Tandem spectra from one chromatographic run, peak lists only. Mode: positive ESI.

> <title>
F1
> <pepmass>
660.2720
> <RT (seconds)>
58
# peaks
85.0317: 0.04 / 97.0282: 0.05
115.0418: 0.09 / 133.0500: 0.06
182.1176: 0.05 / 200.1284: 0.19
210.1141: 0.05 / 211.0593: 0.06
218.1406: 0.11 / 228.1251: 0.15
229.0659: 0.06 / 246.1346: 1.00
247.1359: 0.08 / 264.1429: 0.06
378.1779: 0.17 / 379.1746: 0.04
510.2179: 0.04
END

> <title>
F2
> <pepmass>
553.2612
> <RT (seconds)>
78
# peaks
127.0879: 0.68 / 141.1044: 0.15
155.0823: 0.40 / 156.0837: 0.22
169.0978: 0.19 / 171.0790: 0.30
227.1062: 0.18 / 229.1213: 1.00
230.1201: 0.18 / 250.1256: 0.16
286.1397: 0.17 / 292.1037: 0.19
325.1505: 0.13 / 326.1505: 0.20
399.1862: 0.23 / 440.1896: 0.13
496.2454: 0.23 / 553.2652: 0.21
END

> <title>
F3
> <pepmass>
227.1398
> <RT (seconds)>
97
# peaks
84.0460: 0.06 / 90.9492: 0.06
105.9364: 0.05 / 108.0840: 0.06
110.0978: 0.13 / 113.1069: 0.10
122.0936: 0.05 / 128.9486: 0.06
139.0604: 0.06 / 144.9164: 0.06
148.0769: 0.08 / 152.1189: 0.26
170.9655: 0.05 / 180.0153: 0.06
180.1132: 1.00 / 181.1146: 0.11
183.1096: 0.08 / 203.9208: 0.07
END

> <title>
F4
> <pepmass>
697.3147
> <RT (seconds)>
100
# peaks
85.0309: 0.15 / 115.0384: 0.12
120.0791: 0.14 / 127.0898: 0.22
217.0843: 0.16 / 234.1141: 0.11
260.1240: 0.13 / 262.1035: 0.26
280.1190: 1.00 / 298.1272: 0.17
319.0569: 0.10 / 339.0917: 0.12
373.1733: 0.17 / 412.1532: 0.11
419.4286: 0.10 / 472.3225: 0.12
543.2321: 0.24 / 697.3193: 0.25
END

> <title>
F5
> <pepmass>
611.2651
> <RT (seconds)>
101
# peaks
112.0502: 0.18 / 115.0359: 0.14
136.0725: 0.17 / 150.0910: 0.33
186.1110: 0.25 / 204.1246: 0.16
215.1389: 0.14 / 229.1225: 0.50
293.1503: 0.61 / 311.1603: 0.30
329.1286: 0.16 / 329.1730: 1.00
425.2035: 0.18 / 438.2267: 0.13
450.1979: 0.36 / 451.1973: 0.22
468.0610: 0.13 / 593.2390: 0.16
END

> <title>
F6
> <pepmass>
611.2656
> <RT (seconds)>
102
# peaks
97.0271: 0.13 / 110.0699: 0.11
115.0386: 0.12 / 150.0906: 0.16
168.1002: 0.15 / 186.1179: 0.19
187.1131: 0.12 / 197.0996: 0.12
204.1200: 0.26 / 215.1393: 0.11
229.1191: 0.31 / 279.1361: 0.20
293.1475: 1.00 / 311.1601: 0.32
329.1694: 0.66 / 330.1841: 0.11
450.2021: 0.24 / 478.0070: 0.13
END

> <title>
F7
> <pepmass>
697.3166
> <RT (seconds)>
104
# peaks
97.0283: 0.28 / 127.0896: 0.36
155.0813: 0.30 / 169.0995: 0.19
234.1084: 0.23 / 238.1165: 0.19
252.1208: 0.25 / 256.1266: 0.18
268.1270: 0.18 / 280.1209: 1.00
281.1231: 0.31 / 298.1336: 0.16
373.1733: 0.40 / 396.1902: 0.21
493.2431: 0.20 / 543.2347: 0.37
605.6053: 0.16 / 697.3103: 0.46
END

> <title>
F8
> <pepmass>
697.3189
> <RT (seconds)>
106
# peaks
127.0885: 0.11 / 155.0839: 0.32
234.1148: 0.26 / 262.1089: 0.19
268.1261: 0.18 / 280.1177: 1.00
281.1190: 0.22 / 373.1764: 0.16
394.1499: 0.12 / 404.9300: 0.11
412.1565: 0.17 / 449.2152: 0.12
511.2490: 0.13 / 543.2383: 0.22
544.2515: 0.16 / 681.3007: 0.12
688.3702: 0.12 / 697.3124: 0.40
END

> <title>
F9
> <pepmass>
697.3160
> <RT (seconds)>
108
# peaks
127.0861: 1.00 / 155.0824: 0.77
234.1126: 0.21 / 235.1157: 0.20
250.1138: 0.15 / 266.1107: 0.16
280.1156: 0.91 / 283.1376: 0.19
286.1372: 0.24 / 351.1766: 0.17
370.1587: 0.15 / 373.1681: 0.36
383.1232: 0.16 / 511.2549: 0.19
543.2383: 0.25 / 544.2046: 0.15
544.2428: 0.21 / 697.3250: 0.88
END

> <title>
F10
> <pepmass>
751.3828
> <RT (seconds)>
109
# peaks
136.0737: 0.59 / 155.0827: 0.89
171.0781: 0.30 / 226.1188: 0.31
244.1661: 1.00 / 279.1367: 0.37
301.1867: 0.40 / 302.1852: 0.30
304.2196: 0.34 / 397.2003: 0.39
451.1880: 0.45 / 466.0932: 0.32
533.2248: 0.31 / 548.9723: 0.31
560.0773: 0.30 / 611.6970: 0.29
618.1859: 0.35 / 709.9257: 0.29
END

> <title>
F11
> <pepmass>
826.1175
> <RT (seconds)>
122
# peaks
188.0719: 0.29 / 205.0992: 0.13
622.0284: 1.00 / 623.0316: 0.16
END

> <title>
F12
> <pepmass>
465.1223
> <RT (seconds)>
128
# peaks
127.0841: 0.13 / 130.0634: 0.18
130.0867: 0.16 / 132.9474: 0.15
157.1041: 0.13 / 161.0022: 0.18
188.0714: 1.00 / 189.0744: 0.44
205.0999: 0.12 / 218.0803: 0.13
225.0079: 0.15 / 275.1043: 0.14
292.1283: 0.16 / 299.1624: 0.13
300.9321: 0.15 / 329.8153: 0.15
340.1203: 0.17 / 423.1212: 0.13
END

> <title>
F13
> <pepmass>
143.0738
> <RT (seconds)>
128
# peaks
91.0560: 0.41 / 103.0571: 0.05
114.9821: 0.05 / 115.0553: 1.00
116.0545: 0.15 / 117.0601: 0.38
118.0632: 0.14 / 126.0459: 0.09
129.0565: 0.07 / 141.0591: 0.04
143.0728: 0.48
END

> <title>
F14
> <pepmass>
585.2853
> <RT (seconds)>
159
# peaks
86.0635: 0.07 / 86.0971: 0.08
116.0722: 0.19 / 136.0760: 0.22
185.1637: 0.07 / 283.1414: 0.14
311.1381: 0.11 / 319.1645: 0.08
344.1862: 0.11 / 366.1365: 0.07
393.2339: 0.07 / 456.7384: 0.09
465.7446: 0.07 / 499.7421: 0.11
537.2463: 0.07 / 576.7687: 0.18
577.2676: 0.13 / 585.2844: 1.00
END

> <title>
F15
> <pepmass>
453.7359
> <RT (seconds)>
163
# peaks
86.0968: 0.86 / 87.0555: 0.54
102.0553: 0.90 / 116.0723: 0.53
120.0795: 0.68 / 181.0644: 0.86
183.1121: 0.63 / 185.0581: 0.58
188.0699: 0.54 / 199.0742: 0.57
201.1330: 0.86 / 216.0957: 0.62
245.1263: 0.96 / 253.1667: 0.76
288.1967: 0.56 / 305.1626: 0.59
322.1919: 0.75 / 435.2671: 1.00
END

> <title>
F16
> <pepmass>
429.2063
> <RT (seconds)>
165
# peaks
86.0956: 0.32 / 212.1308: 0.32
216.1128: 0.30 / 244.0963: 0.31
247.0977: 0.33 / 283.1745: 0.31
287.1394: 0.33 / 309.1572: 0.30
323.1649: 0.77 / 335.6634: 0.34
358.6663: 0.44 / 372.1714: 0.44
380.6796: 0.54 / 407.1899: 0.73
407.6957: 0.56 / 420.2033: 0.34
420.7082: 0.49 / 429.2109: 1.00
END

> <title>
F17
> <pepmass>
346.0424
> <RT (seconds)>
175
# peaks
79.0546: 0.12 / 99.0597: 0.09
113.0372: 0.15 / 124.0264: 0.12
127.0193: 0.08 / 133.0139: 0.09
137.0056: 0.16 / 139.0176: 0.09
140.0557: 0.09 / 178.0257: 0.09
178.0584: 0.08 / 183.0132: 1.00
238.0376: 0.09 / 260.0740: 0.11
281.8119: 0.10 / 284.0267: 0.15
300.0357: 0.96 / 301.0377: 0.34
END

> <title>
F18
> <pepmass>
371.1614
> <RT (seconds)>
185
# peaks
120.0144: 0.06 / 153.0198: 0.08
158.1200: 0.06 / 160.0449: 0.06
160.9695: 0.06 / 170.9226: 0.06
187.9569: 0.06 / 193.0178: 0.07
199.9892: 0.07 / 238.1746: 0.08
241.0979: 0.34 / 269.0947: 0.08
276.1909: 0.06 / 279.9797: 0.06
290.9761: 0.06 / 324.2141: 0.06
341.0227: 0.06 / 371.1590: 1.00
END

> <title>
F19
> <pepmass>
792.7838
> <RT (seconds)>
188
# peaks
156.0776: 0.11 / 169.1363: 0.14
183.1462: 0.10 / 213.1211: 1.00
214.1201: 0.13 / 226.1553: 0.10
231.1188: 0.12 / 286.1664: 0.12
341.1667: 0.10 / 453.2495: 0.15
490.1763: 0.11 / 639.3513: 0.17
646.3112: 0.11 / 654.7711: 0.11
664.3946: 0.11 / 752.3745: 0.15
763.3973: 0.10 / 771.4554: 0.11
END

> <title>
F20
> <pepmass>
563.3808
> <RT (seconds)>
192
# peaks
84.0114: 0.05 / 114.1050: 0.05
152.0568: 0.05 / 158.1031: 0.09
175.1225: 0.07 / 197.0128: 0.05
197.1256: 0.05 / 217.1397: 0.05
261.0722: 0.06 / 332.2314: 0.05
333.1594: 0.05 / 334.7083: 0.05
339.6502: 0.05 / 343.1466: 0.07
373.2378: 0.05 / 478.8053: 0.05
510.3596: 0.06 / 563.3808: 1.00
END

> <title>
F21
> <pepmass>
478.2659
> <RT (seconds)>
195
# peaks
110.0697: 0.18 / 116.0673: 0.19
132.1022: 0.12 / 152.0687: 0.11
221.0853: 0.15 / 222.1258: 1.00
223.1297: 0.16 / 229.1580: 0.14
250.1180: 0.28 / 268.8517: 0.14
271.0363: 0.13 / 272.2155: 0.12
299.0895: 0.12 / 317.1607: 0.12
333.8955: 0.14 / 348.1603: 0.14
421.8527: 0.11 / 423.0088: 0.11
END

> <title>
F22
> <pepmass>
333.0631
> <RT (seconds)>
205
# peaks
84.0850: 0.05 / 96.0863: 0.06
121.0632: 0.09 / 130.0648: 0.40
131.0677: 0.11 / 132.0911: 0.05
144.0914: 0.07 / 161.9817: 0.06
167.9719: 0.06 / 203.0368: 0.06
212.0382: 0.05 / 232.0993: 0.08
248.8777: 0.06 / 253.8787: 0.05
257.1107: 0.06 / 261.0109: 0.06
331.2121: 0.10 / 333.0592: 1.00
END

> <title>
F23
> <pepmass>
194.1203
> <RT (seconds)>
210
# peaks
105.0689: 0.05 / 107.0489: 0.44
108.0508: 0.08 / 109.9385: 0.07
114.9491: 0.06 / 120.9645: 0.06
121.0757: 0.07 / 122.0315: 0.08
132.0328: 0.08 / 135.0443: 1.00
136.9314: 0.11 / 136.9913: 0.06
140.9262: 0.05 / 140.9923: 0.08
147.0803: 0.05 / 164.0537: 0.06
180.9100: 0.09 / 186.9299: 0.06
END

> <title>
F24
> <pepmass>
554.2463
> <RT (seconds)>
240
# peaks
319.2370: 0.01 / 441.5232: 0.01
459.3692: 0.01 / 472.2142: 0.01
473.0454: 0.01 / 486.2537: 0.01
498.7118: 0.01 / 500.2200: 0.01
501.1739: 0.01 / 518.0148: 0.01
518.2220: 0.04 / 519.2260: 0.01
536.2366: 0.08 / 536.5599: 0.01
537.2350: 0.06 / 538.2462: 0.01
551.3629: 0.01 / 554.2466: 1.00
END

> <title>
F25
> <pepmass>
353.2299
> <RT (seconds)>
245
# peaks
84.9592: 0.21 / 93.0699: 0.14
100.9702: 0.12 / 154.0316: 0.11
192.9941: 0.10 / 194.8760: 0.15
202.9713: 0.10 / 203.1087: 0.09
213.1246: 0.09 / 222.8966: 0.09
243.0079: 0.10 / 249.1462: 0.10
265.1599: 0.09 / 267.9829: 0.12
269.0870: 0.12 / 274.0853: 0.12
331.2326: 0.14 / 353.2301: 1.00
END

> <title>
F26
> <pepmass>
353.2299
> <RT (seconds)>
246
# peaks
128.0180: 0.11 / 145.9594: 0.20
147.8346: 0.13 / 150.0416: 0.20
159.1171: 0.13 / 177.0461: 0.10
209.0833: 0.16 / 232.0894: 0.13
239.1832: 0.11 / 243.1803: 0.16
246.0697: 0.11 / 269.0471: 0.14
282.0790: 0.11 / 287.9479: 0.11
333.9981: 0.10 / 335.2367: 0.13
348.9394: 0.13 / 353.2304: 1.00
END

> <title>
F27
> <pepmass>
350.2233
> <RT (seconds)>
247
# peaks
129.0739: 1.00 / 133.9721: 0.71
180.0094: 0.80 / 228.0172: 0.97
235.9467: 0.62 / 248.9198: 0.65
250.8679: 0.82 / 251.1777: 0.91
254.9275: 0.69 / 263.9582: 0.66
269.1074: 0.80 / 272.8876: 0.62
284.1187: 0.74 / 288.9149: 0.66
293.9983: 0.71 / 295.1070: 0.62
315.2141: 0.66 / 327.1765: 0.62
END

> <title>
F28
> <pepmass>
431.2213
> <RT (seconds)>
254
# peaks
106.0665: 0.26 / 132.0447: 0.13
150.0558: 1.00 / 151.0559: 0.05
211.9041: 0.04 / 269.0967: 0.06
274.1775: 0.04 / 329.0496: 0.04
381.8753: 0.05
END

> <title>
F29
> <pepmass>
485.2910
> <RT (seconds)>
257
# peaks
105.0689: 0.19 / 123.0837: 0.18
143.0890: 0.20 / 209.1302: 0.25
223.1544: 0.16 / 241.1601: 0.17
267.1698: 0.16 / 295.2239: 0.16
313.2771: 0.28 / 337.2588: 0.68
338.2505: 0.18 / 392.1042: 0.16
412.2846: 0.87 / 413.2670: 0.87
427.8434: 0.20 / 430.2947: 0.32
470.2881: 1.00 / 471.2866: 0.25
END

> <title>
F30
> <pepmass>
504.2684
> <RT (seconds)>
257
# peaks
81.0721: 0.10 / 132.0675: 0.09
145.0018: 0.08 / 175.1203: 0.08
242.9239: 0.08 / 250.1077: 0.07
302.9191: 0.10 / 315.0786: 0.08
318.1514: 0.07 / 323.8530: 0.08
342.2522: 0.08 / 346.0565: 0.07
351.0904: 0.08 / 377.2426: 0.07
468.2451: 0.07 / 486.2493: 0.12
487.2560: 0.08 / 504.2663: 1.00
END

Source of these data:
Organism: Bacteroides caccae
Acquired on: maXis
Sample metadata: method: polar C18 reverse phase, positive ESI, maXis Q-ToF; time: 72 h anaerobic incubation; medium: fecal culture medium with bile salts; extract: methanol; material: bacterial culture; strain: Bacteroides caccae CL03T12C61
Dataset: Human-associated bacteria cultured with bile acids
